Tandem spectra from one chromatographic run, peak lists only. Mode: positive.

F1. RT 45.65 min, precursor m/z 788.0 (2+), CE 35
658.2	2
673.4	4
674.5	11
675.5	2
741.6	2
742.5	4
743.3	3
747.2	4
751.3	2
752.2	2
756.3	100
758.4	2
759.5	3
767.1	2
769.5	8
770.4	8
932.6	3
1045.6	2

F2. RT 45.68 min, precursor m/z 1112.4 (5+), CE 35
932.6	37
951.4	39
959.1	61
1045.7	38
1053.1	69
1171.7	67
1196.2	51
1197.0	40
1201.7	39
1220.9	30
1225.0	100
1225.7	53
1251.3	30
1253.2	58
1281.7	55
1343.5	42
1437.5	44
1438.3	33

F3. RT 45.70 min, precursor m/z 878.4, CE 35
551.4	13
579.4	8
650.5	9
664.3	14
692.5	9
761.4	18
763.5	10
765.0	24
765.6	49
779.5	16
832.7	10
833.5	18
843.5	18
849.9	10
850.6	66
859.8	26
860.6	96
861.5	100

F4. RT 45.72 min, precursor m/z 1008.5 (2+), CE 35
758.5	30
780.1	15
836.7	88
845.6	26
932.6	68
942.3	15
943.4	14
951.2	100
971.6	50
976.1	12
989.7	17
990.6	22
991.8	52
1045.6	59
1084.6	36
1171.4	20
1201.7	64
1314.8	16

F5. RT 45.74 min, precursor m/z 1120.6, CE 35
779.4	13
860.4	17
878.6	21
890.2	11
973.6	11
989.5	20
991.6	19
1005.6	14
1006.8	24
1007.6	86
1021.5	15
1075.6	18
1085.6	19
1091.9	18
1092.7	56
1101.8	19
1102.6	100
1103.6	86

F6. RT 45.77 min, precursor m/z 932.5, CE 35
521.2	12
698.4	8
740.7	8
741.5	20
758.4	24
827.6	9
870.5	6
884.5	19
888.5	33
896.7	11
897.6	14
898.5	8
902.6	52
914.0	38
914.6	100
915.5	56
916.4	6
918.6	6

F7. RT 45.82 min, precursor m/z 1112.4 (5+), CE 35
932.5	28
953.2	22
958.8	49
1045.6	30
1053.2	57
1170.8	25
1171.5	47
1196.2	39
1201.9	35
1220.4	22
1225.1	100
1249.0	23
1251.5	26
1253.3	31
1281.8	23
1343.6	38
1437.6	48
1438.5	35

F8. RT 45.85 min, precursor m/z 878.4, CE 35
480.2	8
551.4	15
650.4	9
664.4	12
666.3	9
692.5	10
747.3	8
761.5	15
763.5	10
765.4	76
779.4	15
832.7	9
833.6	20
843.5	19
850.4	79
859.9	39
860.7	99
861.5	100

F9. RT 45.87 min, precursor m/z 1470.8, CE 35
806.4	3
989.6	4
1058.7	4
1084.6	6
1085.7	10
1102.6	100
1165.7	3
1200.8	4
1217.7	3
1279.6	3
1296.7	3
1409.6	3
1410.7	6
1426.9	14
1435.8	7
1436.7	6
1452.8	34
1453.8	75

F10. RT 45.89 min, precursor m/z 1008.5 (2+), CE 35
758.5	39
780.3	28
836.6	91
837.2	49
845.4	42
932.6	97
933.6	26
951.1	100
951.8	70
971.5	72
991.5	46
992.4	23
1045.6	87
1046.6	30
1084.6	43
1201.8	76
1202.8	30
1314.8	30

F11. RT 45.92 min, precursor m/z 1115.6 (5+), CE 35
836.8	18
932.4	20
964.3	24
1045.6	23
1056.3	25
1094.7	24
1099.0	32
1099.8	86
1103.4	100
1159.6	16
1175.4	20
1184.1	15
1200.0	20
1229.0	43
1257.2	20
1285.8	20
1343.2	15
1344.0	26

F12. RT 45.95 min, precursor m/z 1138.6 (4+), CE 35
932.6	22
951.4	19
952.9	23
1025.6	19
1045.7	27
1075.8	22
1093.7	19
1109.7	38
1119.1	21
1119.8	100
1120.9	53
1121.8	23
1123.7	31
1202.1	31
1344.0	22
1429.0	24
1437.5	40
1438.4	25

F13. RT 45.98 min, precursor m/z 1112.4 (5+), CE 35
932.6	24
951.4	21
959.2	50
1045.8	25
1053.3	60
1171.2	27
1171.9	23
1196.2	38
1196.9	21
1201.9	25
1225.2	100
1251.1	21
1253.1	29
1282.0	45
1334.6	22
1344.0	32
1437.6	36
1438.6	37

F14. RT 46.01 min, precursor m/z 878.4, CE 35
551.2	13
650.4	8
651.4	7
664.5	12
666.3	7
692.5	9
761.4	18
763.5	11
764.8	12
765.6	54
779.4	15
833.5	19
843.5	18
849.9	11
850.6	60
859.8	27
860.6	92
861.5	100

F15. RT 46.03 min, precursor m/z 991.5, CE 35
551.4	9
664.4	12
763.5	11
777.4	11
805.5	11
860.5	16
861.5	8
876.6	11
878.4	100
892.5	21
946.5	25
947.6	8
956.5	15
963.0	22
963.7	54
972.9	39
973.6	82
974.6	100

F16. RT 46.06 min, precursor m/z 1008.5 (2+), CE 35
758.5	32
836.8	100
845.5	27
932.6	66
933.6	19
942.5	19
951.1	71
951.8	62
971.7	46
990.7	18
991.4	25
992.3	21
1045.6	61
1046.7	21
1084.6	27
1201.7	57
1202.8	27
1314.8	23

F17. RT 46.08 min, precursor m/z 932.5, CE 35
521.4	8
698.6	7
741.4	19
758.4	22
827.7	8
870.6	6
872.6	6
884.4	16
887.9	11
888.6	26
896.6	12
897.6	12
898.6	5
902.5	44
903.6	7
913.7	21
914.5	100
915.5	49

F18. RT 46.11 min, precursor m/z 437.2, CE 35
155.9	8
221.1	12
249.2	62
251.2	11
264.1	5
267.2	51
290.2	5
306.2	4
324.1	24
343.0	4
352.0	10
391.3	7
392.4	6
393.3	5
401.1	5
409.2	92
419.1	100
420.1	8

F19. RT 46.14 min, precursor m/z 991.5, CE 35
551.2	10
649.5	9
664.4	10
763.5	9
777.5	10
805.5	13
860.5	16
861.4	10
876.6	10
878.4	100
892.5	20
946.5	21
956.6	17
962.8	12
963.6	56
972.9	46
973.7	94
974.6	79

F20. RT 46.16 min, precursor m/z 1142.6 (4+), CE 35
758.5	24
836.7	20
932.5	38
951.2	21
952.9	18
958.9	36
1045.6	36
1122.6	26
1126.8	40
1201.6	42
1207.3	21
1213.1	46
1251.2	25
1258.6	22
1337.9	19
1429.1	33
1437.2	44
1438.1	100

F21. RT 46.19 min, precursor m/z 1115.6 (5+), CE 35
932.7	22
959.0	20
964.5	17
1045.6	23
1056.2	24
1094.9	18
1099.1	75
1100.0	83
1103.4	100
1175.4	29
1200.4	25
1201.5	21
1224.5	22
1229.2	42
1256.9	24
1285.9	29
1343.8	29
1446.5	18

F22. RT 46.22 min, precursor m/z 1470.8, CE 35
760.5	4
937.5	5
1058.5	6
1085.7	8
1102.7	100
1200.6	5
1217.8	4
1296.7	4
1358.2	4
1406.0	4
1406.9	4
1410.2	4
1426.1	4
1426.9	10
1435.7	7
1436.8	7
1452.7	38
1453.8	69

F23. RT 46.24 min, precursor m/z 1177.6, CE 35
761.4	12
850.6	18
860.5	24
878.4	43
973.6	13
991.7	12
1046.5	23
1048.7	17
1063.9	15
1064.5	58
1078.5	28
1102.7	28
1132.6	20
1142.6	25
1149.7	61
1158.9	65
1159.7	98
1160.6	100

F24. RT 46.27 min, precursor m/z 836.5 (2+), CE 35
601.3	28
627.4	55
658.1	24
714.8	36
722.6	14
740.6	51
741.5	23
758.6	41
817.6	43
818.5	24
819.2	26
827.5	32
914.5	16
932.6	100
933.6	31
1045.6	96
1046.7	34
1201.8	43

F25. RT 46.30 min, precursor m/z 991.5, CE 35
664.5	12
692.4	10
777.3	12
805.4	15
860.5	19
862.5	10
876.6	10
877.7	18
878.5	89
892.5	15
946.6	25
947.7	11
956.6	15
962.8	10
963.5	66
972.6	29
973.5	100
974.5	98

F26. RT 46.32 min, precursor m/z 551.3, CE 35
249.2	4
252.1	20
267.1	3
324.2	4
347.3	8
363.1	7
365.4	4
381.2	5
437.3	8
438.2	11
505.1	4
506.3	13
515.3	4
516.3	14
523.2	30
532.5	4
533.2	45
534.3	100

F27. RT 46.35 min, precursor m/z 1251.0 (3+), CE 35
836.8	7
894.4	6
951.3	6
1045.7	5
1201.7	9
1232.6	5
1233.6	5
1234.3	6
1327.3	5
1346.3	4
1420.4	10
1429.1	5
1437.8	5
1438.6	5
1641.5	7
1698.0	20
1752.9	7
1762.0	100

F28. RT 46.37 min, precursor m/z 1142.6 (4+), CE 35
836.5	15
932.6	29
951.4	26
958.7	18
959.3	24
1045.7	28
1075.9	20
1084.9	16
1126.7	33
1127.5	16
1201.6	59
1202.5	21
1213.4	17
1251.2	22
1258.9	19
1332.0	17
1437.0	21
1438.2	100

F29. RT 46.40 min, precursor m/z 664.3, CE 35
252.2	5
347.3	6
365.3	5
437.3	4
438.3	5
478.3	6
533.3	6
535.4	4
550.6	6
551.3	24
618.4	4
619.4	20
628.7	4
629.4	15
636.4	40
645.8	16
646.4	66
647.4	100

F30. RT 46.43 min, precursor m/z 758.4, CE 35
480.3	17
497.3	9
549.2	8
566.4	9
584.3	11
643.9	8
673.4	8
680.4	12
693.4	8
696.4	9
697.6	7
698.5	22
714.5	35
722.4	14
723.5	15
724.4	8
740.4	99
741.5	100

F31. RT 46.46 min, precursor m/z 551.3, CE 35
249.1	5
252.1	19
324.1	4
347.1	11
363.2	8
365.3	4
381.3	4
409.2	4
419.2	3
437.1	8
438.2	11
505.1	3
506.2	14
515.2	4
516.3	12
523.3	28
533.2	44
534.2	100

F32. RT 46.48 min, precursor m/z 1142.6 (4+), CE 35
758.5	31
836.8	38
932.5	42
951.8	29
958.8	32
959.4	34
1045.6	45
1126.7	36
1127.6	28
1169.7	31
1201.2	42
1201.9	89
1202.8	28
1258.6	28
1259.5	39
1429.1	38
1437.6	100
1438.5	90

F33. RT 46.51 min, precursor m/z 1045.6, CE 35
391.2	3
521.2	5
652.6	3
741.6	6
758.5	15
827.7	6
828.5	3
845.6	7
932.7	4
983.7	6
997.6	6
1001.6	27
1009.9	10
1010.7	6
1015.6	28
1026.9	6
1027.6	100
1028.7	38

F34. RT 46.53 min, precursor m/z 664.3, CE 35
252.2	6
347.3	7
365.2	7
437.3	4
478.2	5
534.2	5
535.2	5
550.4	5
551.3	28
611.0	5
618.4	5
619.4	17
628.6	4
629.4	16
636.4	40
645.7	22
646.5	77
647.5	100

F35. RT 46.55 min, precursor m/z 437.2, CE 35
156.2	8
221.1	15
249.1	66
251.1	11
264.2	6
267.1	48
290.1	6
306.1	5
324.1	30
343.0	5
352.2	9
391.2	7
392.3	8
401.2	7
409.2	100
418.6	21
419.3	85
420.3	7

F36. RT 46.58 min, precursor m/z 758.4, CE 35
359.3	10
480.3	21
497.3	10
549.3	8
566.3	9
601.3	10
663.7	11
680.4	10
696.4	9
698.5	24
714.5	35
722.5	15
723.4	17
724.5	9
728.5	10
739.7	35
740.5	95
741.5	100

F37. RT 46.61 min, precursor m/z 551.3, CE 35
249.0	4
252.1	20
324.2	4
347.2	9
363.2	6
365.1	3
381.3	4
409.2	3
437.2	10
438.2	10
505.4	4
506.3	12
515.0	5
516.2	14
522.7	4
523.4	21
533.2	50
534.3	100

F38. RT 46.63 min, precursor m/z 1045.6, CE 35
521.4	6
698.5	4
740.6	4
741.5	11
758.6	19
827.5	6
828.5	6
845.5	7
932.7	5
997.4	5
998.1	4
1001.5	38
1009.5	12
1010.7	8
1015.6	36
1027.0	15
1027.7	100
1028.6	49

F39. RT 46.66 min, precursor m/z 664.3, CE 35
347.3	11
365.4	5
437.3	7
478.3	6
533.2	5
534.3	6
535.5	4
550.2	6
551.4	31
611.1	7
618.4	5
619.4	20
628.5	6
629.4	18
636.4	49
645.7	22
646.6	86
647.4	100

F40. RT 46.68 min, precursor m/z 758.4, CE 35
434.0	8
480.4	9
497.4	11
566.2	7
567.4	10
573.3	7
584.3	8
601.2	8
602.3	7
680.4	7
696.5	8
698.6	22
714.5	31
722.5	15
723.5	15
739.8	20
740.6	100
741.6	79

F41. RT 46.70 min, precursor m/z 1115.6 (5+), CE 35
932.6	22
942.8	25
958.8	20
964.1	21
1045.7	19
1099.1	100
1099.9	56
1103.2	84
1175.4	20
1200.4	18
1212.9	30
1224.3	17
1229.0	48
1256.8	20
1257.5	21
1285.7	24
1343.5	40
1445.9	18

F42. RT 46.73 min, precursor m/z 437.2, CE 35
156.0	7
221.1	8
249.0	57
251.2	6
264.1	6
267.2	44
290.3	7
306.2	5
324.1	26
342.9	6
352.2	10
391.1	7
392.2	8
400.9	5
409.2	100
418.6	18
419.2	78
420.2	7

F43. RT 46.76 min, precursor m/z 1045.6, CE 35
521.2	8
573.4	5
698.5	4
741.5	9
758.6	20
827.4	6
828.5	6
845.6	8
983.3	5
997.7	7
1001.7	29
1009.3	4
1009.9	10
1010.8	9
1015.6	34
1026.9	16
1027.6	100
1028.6	49

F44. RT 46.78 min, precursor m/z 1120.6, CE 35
860.4	12
878.6	23
890.4	11
906.4	12
934.4	10
973.5	14
989.5	27
991.6	24
1007.1	36
1007.7	64
1021.6	21
1075.6	23
1084.6	11
1085.5	21
1092.6	44
1102.1	46
1102.7	97
1103.6	100

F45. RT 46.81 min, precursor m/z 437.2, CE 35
156.1	5
178.1	4
221.1	11
249.1	60
251.2	10
263.1	5
264.3	5
267.1	47
290.2	7
324.2	18
342.9	5
352.1	11
391.2	7
392.2	8
409.2	100
418.4	11
419.2	96
420.0	6

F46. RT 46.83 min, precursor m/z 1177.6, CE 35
761.4	15
860.5	27
878.5	54
935.4	17
963.5	21
991.7	20
1048.6	18
1064.5	75
1078.6	29
1102.5	52
1132.8	16
1133.8	16
1141.7	15
1142.6	17
1149.5	79
1159.1	89
1159.8	71
1160.6	100

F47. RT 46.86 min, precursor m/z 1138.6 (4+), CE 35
932.5	39
951.5	28
953.4	35
959.3	39
1045.6	31
1110.7	37
1118.6	37
1120.9	100
1123.3	40
1124.1	40
1201.6	65
1251.6	37
1259.7	32
1326.9	28
1335.0	29
1429.7	50
1437.6	58
1439.0	48

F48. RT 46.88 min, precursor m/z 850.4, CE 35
551.4	13
605.4	30
639.3	15
647.5	11
664.3	48
718.4	50
722.4	18
735.7	10
740.6	12
762.5	9
779.4	100
803.5	9
814.3	9
815.6	10
817.8	25
831.6	34
832.5	34
833.5	94

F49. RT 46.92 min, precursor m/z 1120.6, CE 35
551.4	11
765.4	10
878.5	23
890.4	11
893.5	11
906.6	13
973.8	12
989.6	18
991.5	16
1007.5	81
1021.6	27
1075.6	27
1084.5	11
1085.6	17
1092.5	63
1101.9	28
1102.6	99
1103.6	100

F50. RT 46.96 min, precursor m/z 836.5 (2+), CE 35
601.6	35
627.4	60
628.3	14
658.2	27
714.6	33
740.5	57
741.5	18
758.5	36
817.8	38
818.7	38
821.3	15
827.7	38
932.6	96
933.7	26
1045.7	100
1046.7	37
1201.7	48
1202.9	20

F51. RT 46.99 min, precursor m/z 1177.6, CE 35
779.3	11
860.4	17
878.5	33
935.4	13
947.3	14
973.4	12
991.6	17
1046.5	16
1048.7	15
1064.7	57
1078.4	17
1102.5	27
1132.7	16
1142.6	14
1149.6	41
1158.8	23
1159.8	100
1160.7	72

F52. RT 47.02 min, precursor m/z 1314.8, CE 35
539.5	10
758.4	10
921.7	11
939.6	21
1053.9	14
1140.7	18
1158.0	9
1158.8	11
1236.8	9
1254.8	48
1266.9	8
1270.8	29
1279.8	16
1285.0	30
1296.1	19
1296.8	100
1297.6	45
1298.5	10

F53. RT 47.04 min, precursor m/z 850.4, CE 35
551.3	12
605.5	24
639.4	13
647.3	9
664.3	47
718.4	48
722.4	8
723.7	7
740.6	11
762.5	12
779.4	100
804.1	7
814.6	9
815.4	9
818.0	22
831.7	40
832.7	50
833.5	67

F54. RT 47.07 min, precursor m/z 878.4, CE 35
551.3	12
579.4	8
650.3	7
664.4	13
692.6	7
749.4	6
761.4	16
763.4	9
765.3	63
779.5	14
832.7	7
833.5	17
843.5	17
849.8	13
850.5	55
859.7	17
860.6	79
861.5	100

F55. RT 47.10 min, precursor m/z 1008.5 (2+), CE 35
758.5	25
780.3	16
836.8	94
845.4	23
932.5	56
933.5	17
942.7	15
951.4	100
971.5	45
972.6	18
991.0	18
992.4	16
1045.6	52
1046.7	18
1084.6	24
1201.7	49
1202.8	24
1314.8	17

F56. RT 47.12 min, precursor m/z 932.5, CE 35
521.3	14
698.5	10
741.5	18
758.4	26
867.7	7
870.4	10
879.6	7
884.5	18
885.6	7
888.6	34
896.5	18
897.5	11
901.8	9
902.5	46
911.2	10
913.9	41
914.6	100
915.5	56

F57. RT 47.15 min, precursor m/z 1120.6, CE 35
664.3	8
779.4	8
878.7	24
973.5	13
989.6	16
991.6	10
1006.9	21
1007.7	69
1021.4	17
1075.6	26
1084.6	9
1085.6	14
1091.9	10
1092.6	40
1098.7	8
1101.6	14
1102.6	94
1103.6	100

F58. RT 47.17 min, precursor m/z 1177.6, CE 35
860.3	25
878.5	41
950.6	14
991.8	15
1046.6	17
1048.6	24
1064.5	57
1078.6	15
1102.6	28
1131.9	17
1132.7	16
1133.3	17
1142.5	22
1149.5	71
1158.9	41
1159.8	100
1160.6	93
1161.8	18

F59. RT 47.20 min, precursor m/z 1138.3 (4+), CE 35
836.7	45
932.5	53
951.3	45
953.0	37
959.0	56
1045.7	54
1063.6	41
1110.7	44
1120.2	47
1120.8	100
1123.8	78
1202.0	63
1207.5	40
1332.5	35
1375.3	39
1429.1	65
1437.3	44
1438.1	95

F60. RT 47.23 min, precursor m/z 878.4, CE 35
551.3	12
650.5	7
664.3	9
666.3	7
692.4	10
749.5	7
761.5	13
763.5	9
765.0	19
765.6	40
779.5	12
832.7	7
833.5	16
843.4	15
850.4	61
859.7	16
860.5	77
861.4	100

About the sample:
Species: Homo sapiens
MS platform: Thermo LTQ XL
Sample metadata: method: gel loaded with 175ug_Peptide; material: sweat; treatment: exercise on treadmill; fraction: gel slice 12; chromatography: Reversed phase; Easy-Spray PepMap 50µm x 150µm, 100Å, 2µm
Dataset: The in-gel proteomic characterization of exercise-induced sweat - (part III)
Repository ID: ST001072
